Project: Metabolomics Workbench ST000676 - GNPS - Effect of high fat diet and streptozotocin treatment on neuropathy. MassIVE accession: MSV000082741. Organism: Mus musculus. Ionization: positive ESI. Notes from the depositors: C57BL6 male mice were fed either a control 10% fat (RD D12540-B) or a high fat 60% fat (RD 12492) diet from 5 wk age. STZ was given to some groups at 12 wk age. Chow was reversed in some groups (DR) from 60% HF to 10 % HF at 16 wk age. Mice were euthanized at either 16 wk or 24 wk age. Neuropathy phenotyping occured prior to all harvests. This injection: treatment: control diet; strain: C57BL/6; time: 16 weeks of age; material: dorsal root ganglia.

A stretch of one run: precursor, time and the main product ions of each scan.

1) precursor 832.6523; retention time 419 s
832.650 330
774.599 999
184.073 130

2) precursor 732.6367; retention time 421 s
591.534 999
570.571 653
569.564 207
568.564 70
553.516 513
552.561 410
551.558 154
550.554 71
535.507 732
339.289 50
313.272 183
311.257 247
285.300 38
285.242 52
184.073 358

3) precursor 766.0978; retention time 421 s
723.493 484
707.503 368
625.556 121
625.513 999
624.553 270
624.517 124
603.531 232
586.573 109
574.550 86
551.565 106
405.299 163
389.307 89
388.292 279
387.285 405
379.278 210
378.271 204
184.074 196
146.978 98

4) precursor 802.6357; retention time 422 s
800.027 36
784.574 33
767.619 35
744.586 634
661.552 358
640.626 55
536.313 89
415.322 50
413.304 999
390.276 489
292.299 32
184.072 148

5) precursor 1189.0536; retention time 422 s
1189.057 90
1184.043 57
1183.716 918
1183.380 999
1178.040 71
1177.704 92
1173.256 105
1139.705 62
1123.729 62
1120.691 323
1120.355 340
1087.673 61
1087.339 87
1050.189 83
993.637 72
937.107 90
614.326 52
289.149 95

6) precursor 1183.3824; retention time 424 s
1183.380 999
1178.038 99
1177.710 121
1173.255 55
1124.205 48
1123.730 103
1120.685 250
1120.355 305
1087.669 91
1087.315 112
1050.214 77
1050.175 56
1014.567 50
993.634 105
937.615 67
937.115 80
713.400 87
289.148 108

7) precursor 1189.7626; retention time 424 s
1184.380 349
1184.048 999
1183.716 49
1178.709 31
1178.377 57
1174.266 47
1173.771 40
1140.042 31
1121.362 160
1121.019 300
1120.691 34
1087.993 52
1050.684 39
994.644 32
994.143 35
938.105 41
937.607 45
289.149 60

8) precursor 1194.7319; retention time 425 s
1189.395 119
1189.042 93
1184.046 99
1183.708 999
1183.383 799
1178.033 87
1177.700 77
1173.740 62
1139.356 92
1120.695 453
1120.355 233
1087.643 92
1087.334 68
1050.203 61
993.646 109
937.110 150
614.327 77
289.149 102

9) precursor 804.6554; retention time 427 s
804.654 201
746.604 999
184.074 118

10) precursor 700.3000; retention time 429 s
682.535 685
561.527 388
559.521 388
559.510 388
559.487 724
392.280 433
390.289 259
390.264 453
388.285 194
364.263 438
339.292 181
313.274 619
311.269 154
311.254 906
309.249 999
292.299 112
264.262 408
121.099 216

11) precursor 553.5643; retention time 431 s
535.527 999
517.516 111
505.514 35
283.282 58
282.277 55
265.271 406
264.268 380
253.271 35
252.268 36

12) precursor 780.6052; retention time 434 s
639.565 999
638.557 47
618.578 62
602.585 45
600.569 196
392.280 72
391.298 374
390.308 376
389.305 158
264.268 116

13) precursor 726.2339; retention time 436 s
587.551 133
585.527 604
585.493 133
390.282 72
390.274 253
388.258 420
363.285 244
339.286 999
337.278 644
307.238 32
290.275 31

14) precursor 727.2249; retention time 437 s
710.556 103
587.538 513
586.533 100
569.534 59
462.303 71
462.283 47
444.286 112
390.274 736
340.296 64
339.289 999
337.273 41

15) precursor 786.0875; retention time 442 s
767.648 113
184.073 999

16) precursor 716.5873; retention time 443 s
698.547 52
575.539 369
462.298 85
392.293 35
378.277 598
339.289 999
325.274 70
293.284 58
280.300 52

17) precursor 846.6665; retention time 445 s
788.615 999
705.578 105
661.610 777
184.074 103

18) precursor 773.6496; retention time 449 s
773.640 999
755.633 25
632.568 711
631.563 60
184.074 283

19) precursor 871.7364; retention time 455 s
813.679 264
788.608 58
687.627 284
686.613 999
685.617 86
184.073 42

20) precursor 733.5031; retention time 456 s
733.505 999
592.563 57
591.571 14
395.295 19
394.298 39
393.295 48
392.291 19
370.335 14
369.323 17
368.319 27
366.274 26
342.293 31
341.294 66
340.295 71
339.292 31
185.080 14
184.073 123
71.062 141

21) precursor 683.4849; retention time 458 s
683.486 133
666.460 999
665.456 66
610.398 205
609.393 69
554.335 102
553.332 68
498.275 57
497.272 73

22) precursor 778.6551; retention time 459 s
778.648 999
776.081 9
637.553 63
616.599 14
600.619 18
598.595 41
510.300 18
466.314 15
392.300 23
392.283 28
389.308 21
389.289 9
387.287 151
264.267 98
252.265 11
250.252 17
184.071 20
116.140 10

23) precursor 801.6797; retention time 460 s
801.670 999
783.651 990
639.604 135
621.598 370
620.595 60
603.588 297
602.584 51
591.591 56
265.271 70
264.269 93
184.073 146

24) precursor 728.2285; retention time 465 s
710.566 43
587.539 292
464.316 31
462.294 74
390.276 467
339.287 999

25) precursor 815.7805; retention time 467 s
813.082 50
797.677 99
653.623 107
635.614 66
186.077 137
185.076 363
184.073 999
125.000 32

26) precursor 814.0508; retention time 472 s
795.679 494
633.627 116
632.618 61
631.615 50
615.614 39
266.273 35
265.272 61
264.269 52
184.073 999
125.000 32

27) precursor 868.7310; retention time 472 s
868.730 999
810.679 77
792.669 267
648.626 18
630.615 119
612.606 26
264.269 29
184.073 12
59.064 24

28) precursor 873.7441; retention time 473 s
873.740 266
815.696 999
688.627 566
687.623 47
184.073 124

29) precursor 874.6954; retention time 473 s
816.650 999
689.640 521
184.073 99

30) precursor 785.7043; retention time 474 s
767.656 999
623.615 71
605.605 457
604.602 82
587.594 141
265.273 111
264.269 169

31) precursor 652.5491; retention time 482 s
652.542 770
634.637 999
633.639 46
616.613 86
575.500 50
547.469 188
407.317 108
381.301 168
379.282 88
355.284 129
285.297 43
264.265 39

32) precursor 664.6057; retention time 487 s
647.551 726
629.543 999
608.394 226
552.335 181
496.267 194
495.263 73
367.320 128
365.303 145
363.282 84
362.277 114
343.312 376
342.309 588
341.303 334
339.288 155
337.272 125
288.239 117
287.238 69
270.229 67

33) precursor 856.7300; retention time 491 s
853.942 46
838.703 913
796.559 97
780.668 111
677.598 55
676.649 230
675.641 69
659.597 179
658.636 195
657.629 59
618.615 60
395.348 66
339.289 46
184.073 999

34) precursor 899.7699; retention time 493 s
841.714 999
839.686 117
714.662 35
184.073 131

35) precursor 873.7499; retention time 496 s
815.700 999
688.630 107
184.074 169

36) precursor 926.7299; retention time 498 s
870.683 47
868.676 999
866.640 172
820.695 55
741.669 31
508.369 50
448.346 36
184.074 65

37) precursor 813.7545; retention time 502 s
795.684 999
651.645 106
633.633 541
632.631 149
617.639 44
615.623 216
614.620 44
603.623 38
282.278 32
265.270 108
264.267 136

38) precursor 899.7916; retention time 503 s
899.792 999
841.711 70
839.691 75
812.694 342
794.684 502
780.629 21
714.657 34
714.630 27
650.652 22
632.633 223
614.623 48
509.561 16
508.533 17
264.271 38
186.078 17
185.075 27
184.073 72
88.114 43

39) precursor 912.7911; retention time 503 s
877.701 121
854.685 681
852.699 119
852.676 318
852.649 392
813.678 272
813.648 145
795.701 359
795.678 882
794.659 144
688.627 999
633.653 317
613.418 152
522.568 186
494.386 355
493.370 502
492.372 566
264.269 193

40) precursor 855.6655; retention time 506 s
844.674 107
838.715 54
837.700 249
796.592 49
714.641 999
713.639 64
694.669 39
675.643 87
657.632 66
184.073 149

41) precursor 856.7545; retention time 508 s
694.669 999
676.658 567
658.645 41

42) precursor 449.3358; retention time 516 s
449.333 999
419.347 14
322.209 71
321.221 112
59.063 417

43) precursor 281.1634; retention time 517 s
281.165 191
207.091 183
206.089 67
151.028 999
150.027 848
149.024 534
122.034 34
121.032 31

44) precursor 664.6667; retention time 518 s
664.670 764
647.542 76
646.654 879
629.545 223
628.639 100
608.394 999
607.392 167
552.332 644
551.332 186
549.487 84
496.269 628
495.267 259
440.203 189
439.199 104
363.289 66
341.304 275
264.266 198
59.062 54

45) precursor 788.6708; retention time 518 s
786.098 41
770.627 54
647.628 999
646.626 31
603.529 322
520.361 33
399.380 32
398.371 59
397.358 423
396.355 621
395.351 325
394.297 143
393.295 290
392.292 208
308.302 31
184.073 523

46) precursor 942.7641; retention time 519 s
942.764 247
884.698 999
883.641 38
883.583 51
859.710 81
859.669 48
759.607 35
184.072 75

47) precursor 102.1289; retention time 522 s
102.128 999
74.099 32
60.084 290
60.048 933
58.067 40

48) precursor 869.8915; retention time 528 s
866.896 99
866.671 171
865.700 77
851.749 192
846.669 98
844.727 106
844.652 178
836.601 114
826.577 183
810.632 146
810.603 395
809.646 85
809.591 75
686.606 200
685.614 79
684.615 98
664.638 106
184.074 999

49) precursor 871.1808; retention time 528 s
869.675 112
869.605 50
868.674 214
868.606 45
849.635 104
847.700 76
846.693 119
826.584 61
825.554 44
811.630 43
690.671 68
690.640 173
689.645 213
686.979 53
591.450 57
590.456 91
185.076 55
184.073 999

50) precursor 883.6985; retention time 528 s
883.689 336
873.712 48
872.707 999
835.614 101
711.618 68
184.073 103

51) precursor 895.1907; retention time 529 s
895.190 322
836.624 463
835.616 999
712.635 286
711.622 789
690.647 62
689.643 211
184.071 32
146.983 102

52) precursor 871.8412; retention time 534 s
686.621 70
185.076 77
184.073 999

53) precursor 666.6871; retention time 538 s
666.682 999
649.657 65
649.616 49
648.684 49
648.639 169
648.603 65
631.627 112
631.564 193
613.630 63
610.390 79
608.639 47
608.618 79
579.628 154
565.619 152
551.493 128
452.522 122
88.113 74
59.064 137

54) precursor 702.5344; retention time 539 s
702.541 999
685.618 229
684.562 45
684.525 17
667.618 114
561.525 124
431.300 31
419.271 27
390.278 84
364.267 75
341.289 24
339.291 178
323.283 19
313.276 111
311.263 50
266.280 25
265.258 44
184.082 29

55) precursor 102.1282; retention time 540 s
102.129 999
84.083 16
74.098 31
60.084 255
60.048 501
58.069 48
57.073 20

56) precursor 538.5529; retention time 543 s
538.554 999
521.537 27
520.549 154
492.550 433
282.321 47
254.280 24

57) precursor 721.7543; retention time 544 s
721.753 716
719.212 85
704.638 194
704.612 114
686.617 999
634.657 131
606.553 624
580.532 66
424.390 141
423.376 111
420.357 120
397.275 493
342.316 100
341.300 142
337.270 76
184.072 64
88.114 151
59.064 165

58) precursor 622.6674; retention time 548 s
605.611 35
604.635 999
564.608 88
535.563 49
354.374 207
286.311 98
268.299 547
254.284 59

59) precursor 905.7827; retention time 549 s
905.784 999
902.908 9
894.692 8
888.750 5
887.742 7
847.691 107
846.644 7
818.676 11
185.076 5
184.074 11
59.064 28

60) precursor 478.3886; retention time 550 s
478.388 999
88.113 951

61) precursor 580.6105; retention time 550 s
580.616 999
563.578 82
548.581 182
548.556 59
534.606 37
517.468 36
302.144 957
301.142 812
59.062 69

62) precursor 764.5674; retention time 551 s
764.572 999
747.669 17
747.568 100
702.602 54
682.628 121
663.460 32
623.514 30
623.491 24
579.517 23
551.338 15
521.441 15
493.419 15
340.286 22
339.294 33
311.316 30
310.311 25
184.077 15
102.129 79

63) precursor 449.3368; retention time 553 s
449.336 999
287.233 19
59.063 495

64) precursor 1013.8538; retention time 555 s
996.833 999
996.786 132
995.850 105
953.686 64
926.773 200
926.751 225
926.712 127
900.763 75
757.520 92
735.652 68
728.574 158
617.593 83
606.555 113
606.523 62
605.568 164
338.341 107
310.310 314
184.078 79

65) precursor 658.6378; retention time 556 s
658.640 197
640.627 999
360.351 173

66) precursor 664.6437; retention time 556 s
664.643 999
646.649 23
646.618 15
629.532 13
608.390 170
607.397 30
565.614 16
564.616 15
552.329 146
551.319 23
549.500 16
496.267 117
495.267 34
495.248 17
440.207 24
439.205 15
384.140 12
383.139 11

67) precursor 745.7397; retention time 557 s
745.748 175
630.570 36
630.541 78
604.564 51
604.532 279
467.536 999
466.534 600
355.410 147
354.408 105
308.304 33
88.112 39

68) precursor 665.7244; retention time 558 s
647.671 69
647.641 71
630.544 80
609.429 71
609.385 470
608.392 51
607.667 63
592.634 138
578.619 275
564.605 999
553.336 224
552.337 194
550.525 75
550.488 143
497.270 215
495.268 67
441.209 97
102.127 233

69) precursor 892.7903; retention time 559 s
875.778 217
875.745 191
857.755 736
833.593 176
827.676 70
709.618 59
709.595 52
707.605 57
687.622 62
619.517 152
614.610 47
603.532 488
601.515 289
593.492 108
577.520 368
575.498 999
573.478 83
491.366 54

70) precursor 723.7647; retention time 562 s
706.637 45
688.632 999
663.453 203
607.393 45
551.327 38
495.273 32
426.404 205
425.397 113
424.385 119
423.383 88
340.293 89
339.290 105
338.274 102
337.277 127

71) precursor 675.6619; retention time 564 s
675.662 158
640.627 999
360.351 146

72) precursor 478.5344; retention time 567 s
478.531 478
88.113 999

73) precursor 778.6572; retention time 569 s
778.648 999
761.642 155
760.645 36
743.624 832
725.612 38
725.581 45
713.574 37
605.543 74
603.546 30
551.511 31
491.349 31
480.554 46
473.329 193
461.289 58
389.310 52
221.047 155
193.021 35
116.145 46

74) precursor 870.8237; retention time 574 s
870.823 48
592.636 110
480.549 999
184.073 83
